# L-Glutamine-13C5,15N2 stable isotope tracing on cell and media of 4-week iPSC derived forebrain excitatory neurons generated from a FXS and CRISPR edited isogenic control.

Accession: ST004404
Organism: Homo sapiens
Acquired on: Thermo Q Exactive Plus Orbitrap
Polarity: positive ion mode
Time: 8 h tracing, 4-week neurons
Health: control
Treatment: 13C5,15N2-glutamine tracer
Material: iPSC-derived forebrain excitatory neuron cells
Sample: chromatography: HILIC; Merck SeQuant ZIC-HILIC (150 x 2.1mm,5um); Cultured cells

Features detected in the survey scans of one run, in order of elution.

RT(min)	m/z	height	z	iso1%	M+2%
7.38	215.103	5.1e4	-	-	-
7.38	173.165	5.0e4	-	-	-
7.38	126.128	4.8e4	-	-	-
7.38	133.032	4.4e4	-	-	-
7.40	218.102	4.6e5	-	-	-
7.40	239.139	4.1e5	1	19	-
7.40	386.092	3.4e5	-	-	-
7.40	715.064	2.2e5	-	-	-
7.40	388.107	2.1e5	-	-	-
7.40	713.067	2.0e5	-	-	-
7.40	112.076	1.7e5	-	-	-
7.40	711.070	1.7e5	-	-	-
7.40	499.056	1.6e5	-	-	-
7.40	265.105	1.6e5	-	-	-
7.40	446.054	1.5e5	-	-	-
7.40	236.113	1.4e5	-	-	-
7.40	140.071	1.4e5	-	-	-
7.40	198.076	1.4e5	-	-	-
7.40	336.053	1.3e5	-	-	-
7.40	448.050	1.1e5	-	-	-
7.40	82.945	1.0e5	-	-	-
7.40	177.044	1.0e5	-	-	-
7.40	342.044	1.0e5	-	-	-
7.40	709.072	9.1e4	-	-	-
7.40	385.095	8.2e4	-	-	-
7.40	108.081	7.6e4	-	-	-
7.40	269.211	7.5e4	-	-	-
7.40	82.066	7.0e4	-	-	-
7.40	287.043	6.5e4	-	-	-
7.40	172.043	6.3e4	-	-	-
7.40	200.008	6.0e4	-	-	-
7.40	171.153	5.9e4	-	-	-
7.42	174.998	2.4e5	-	-	-
7.42	236.104	2.3e5	-	-	-
7.42	184.030	9.1e4	-	-	-
7.42	94.046	7.9e4	-	-	-
7.42	122.060	6.3e4	-	-	-
7.42	83.050	5.3e4	-	-	-
7.42	164.070	4.8e4	-	-	-
7.45	266.123	4.4e5	-	-	-
7.45	267.174	3.9e5	-	-	-
7.45	263.070	1.8e5	-	-	-
7.45	214.108	1.6e5	-	-	-
7.45	310.130	1.3e5	-	-	-
7.45	236.998	1.2e5	-	-	-
7.45	199.108	1.2e5	-	-	-
7.45	322.089	1.2e5	-	-	-
7.45	164.092	8.2e4	-	-	-
7.45	283.138	7.7e4	-	-	-
7.47	158.154	5.4e5	1	10	-
7.47	226.108	3.5e5	-	-	-
7.47	403.132	2.7e5	-	-	-
7.47	381.150	1.7e5	-	-	-
7.47	178.074	1.5e5	-	-	-
7.47	301.093	7.7e4	-	-	-
7.47	163.098	5.3e4	-	-	-
7.47	70.781	5.1e4	-	-	-
7.49	326.082	8.4e5	1	13	-
7.49	205.068	4.7e5	-	-	-
7.49	233.107	2.0e5	-	-	-
7.49	342.056	1.8e5	-	-	-
7.49	340.064	1.3e5	-	-	-
7.49	493.204	8.6e4	-	-	-
7.49	248.113	7.9e4	-	-	-
7.49	365.207	6.8e4	-	-	-
7.52	515.189	4.2e5	-	-	-
7.52	542.200	3.0e5	-	-	-
7.52	525.209	1.8e5	-	-	-
7.52	142.134	1.3e5	-	-	-
7.52	503.226	1.0e5	-	-	-
7.52	520.217	9.1e4	-	-	-
7.52	229.130	8.6e4	-	-	-
7.54	274.090	8.6e5	-	-	-
7.54	250.051	7.8e5	1	12	-
7.54	277.062	5.1e5	-	-	-
7.54	294.154	4.9e5	-	-	-
7.54	184.058	4.4e5	-	-	-
7.54	114.055	3.4e5	-	-	-
7.54	472.184	3.0e5	-	-	-
7.54	260.072	3.0e5	-	-	-
7.54	491.153	2.4e5	-	-	-
7.54	354.079	2.1e5	-	-	-
7.54	414.177	1.8e5	-	-	-
7.54	260.110	1.7e5	-	-	-
7.54	247.140	1.7e5	-	-	-
7.54	672.212	1.5e5	-	-	-
7.54	275.086	1.5e5	-	-	-
7.54	241.155	9.9e4	-	-	-
7.54	394.164	9.4e4	-	-	-
7.54	146.092	7.7e4	-	-	-
7.54	312.110	7.6e4	-	-	-
7.54	73.200	6.6e4	-	-	-
7.54	156.066	6.5e4	-	-	-
7.57	313.086	8.4e5	-	-	-
7.57	492.150	8.0e5	-	-	-
7.57	469.079	2.2e5	-	-	-
7.57	299.019	2.1e5	-	-	-
7.57	134.081	1.3e5	-	-	-
7.57	302.071	1.3e5	-	-	-
7.57	255.135	1.3e5	-	-	-
7.57	186.124	5.6e4	-	-	-
7.57	146.060	5.5e4	-	-	-
7.59	85.029	4.5e5	-	-	-
7.59	470.167	3.8e5	-	-	-
7.59	280.043	3.7e5	-	-	-
7.59	406.079	3.0e5	-	-	-
7.59	306.030	2.6e5	-	-	-
7.59	70.529	2.4e5	-	-	-
7.59	495.075	2.3e5	-	-	-
7.59	579.152	2.0e5	-	-	-
7.59	250.568	1.9e5	-	-	-
7.59	296.021	1.6e5	-	-	-
7.59	323.000	1.6e5	-	-	-
7.59	638.243	1.4e5	-	-	-
7.59	328.139	1.3e5	-	-	-
7.59	147.076	1.3e5	-	-	-
7.59	120.055	1.1e5	-	-	-
7.59	185.092	1.1e5	-	-	-
7.59	585.198	9.1e4	-	-	-
7.61	244.079	8.0e5	1	13	-
7.61	759.215	3.8e5	-	-	-
7.61	276.144	2.9e5	-	-	-
7.61	276.065	2.6e5	-	-	-
7.61	347.094	1.9e5	-	-	-
7.61	382.110	1.7e5	-	-	-
7.61	484.151	1.4e5	-	-	-
7.61	419.080	1.3e5	-	-	-
7.61	140.002	1.3e5	-	-	-
7.61	167.049	1.1e5	-	-	-
7.61	275.104	1.1e5	-	-	-
7.61	494.079	1.0e5	-	-	-
7.61	469.171	9.6e4	-	-	-
7.61	222.122	7.1e4	-	-	-
7.64	110.072	8.0e5	-	-	-
7.64	221.063	3.2e5	-	-	-
7.64	145.050	3.2e5	-	-	-
7.64	172.116	2.6e5	-	-	-
7.64	383.116	2.5e5	-	-	-
7.64	395.088	2.3e5	-	-	-
7.64	747.226	2.0e5	-	-	-
7.64	208.082	1.7e5	-	-	-
7.64	388.151	1.2e5	-	-	-
7.66	356.155	5.8e5	1	23	-
7.66	216.087	5.8e5	-	-	-
7.66	97.076	5.6e5	-	-	-
7.66	115.087	5.5e5	-	-	-
7.66	253.105	5.4e5	-	-	-
7.66	98.060	5.3e5	-	-	-
7.66	143.082	4.9e5	-	-	-
7.66	379.102	4.5e5	-	-	-
7.66	97.029	4.0e5	-	-	-
7.66	178.071	3.5e5	-	-	-
7.66	127.039	3.1e5	-	-	-
7.66	204.087	2.3e5	-	-	-
7.66	280.086	2.2e5	-	-	-
7.66	302.114	2.0e5	-	-	-
7.66	602.189	2.0e5	-	-	-
7.66	758.215	1.8e5	-	-	-
7.66	548.199	1.7e5	-	-	-
7.66	384.100	1.6e5	-	-	-
7.66	190.071	1.3e5	-	-	-
7.66	72.045	1.2e5	-	-	-
7.66	175.119	1.2e5	-	-	-
7.66	128.107	1.2e5	-	-	-
7.66	126.092	1.1e5	-	-	-
7.66	345.137	9.3e4	-	-	-
7.68	476.191	4.1e5	-	-	-
7.68	374.159	2.2e5	-	-	-
7.68	77.071	1.7e5	-	-	-
7.68	218.060	1.3e5	-	-	-
7.68	163.060	1.3e5	-	-	-
7.68	341.174	1.2e5	-	-	-
7.71	161.092	8.0e5	-	-	-
7.71	308.115	7.1e5	-	-	-
7.71	124.079	5.4e5	-	-	-
7.71	199.056	5.3e5	-	-	-
7.71	79.034	5.2e5	-	-	-
7.71	146.081	4.1e5	-	-	-
7.71	264.054	3.2e5	-	-	-
7.71	281.030	2.9e5	-	-	-
7.71	227.562	2.7e5	-	-	-
7.71	158.030	2.6e5	-	-	-
7.71	294.118	2.6e5	-	-	-
7.71	297.080	2.1e5	-	-	-
7.71	289.092	1.9e5	-	-	-
7.71	188.092	1.8e5	-	-	-
7.71	551.204	1.8e5	-	-	-
7.71	214.012	1.6e5	-	-	-
7.71	159.076	1.3e5	-	-	-
7.71	290.104	1.1e5	-	-	-
7.71	252.048	9.8e4	-	-	-
7.73	125.071	5.5e5	-	-	-
7.73	411.134	4.5e5	-	-	-
7.73	389.152	4.3e5	-	-	-
7.73	89.055	4.2e5	-	-	-
7.73	259.573	3.2e5	-	-	-
7.73	235.033	2.7e5	-	-	-
7.73	81.034	1.4e5	-	-	-
7.76	120.069	7.2e5	1	15	103
7.76	585.175	5.5e5	-	-	-
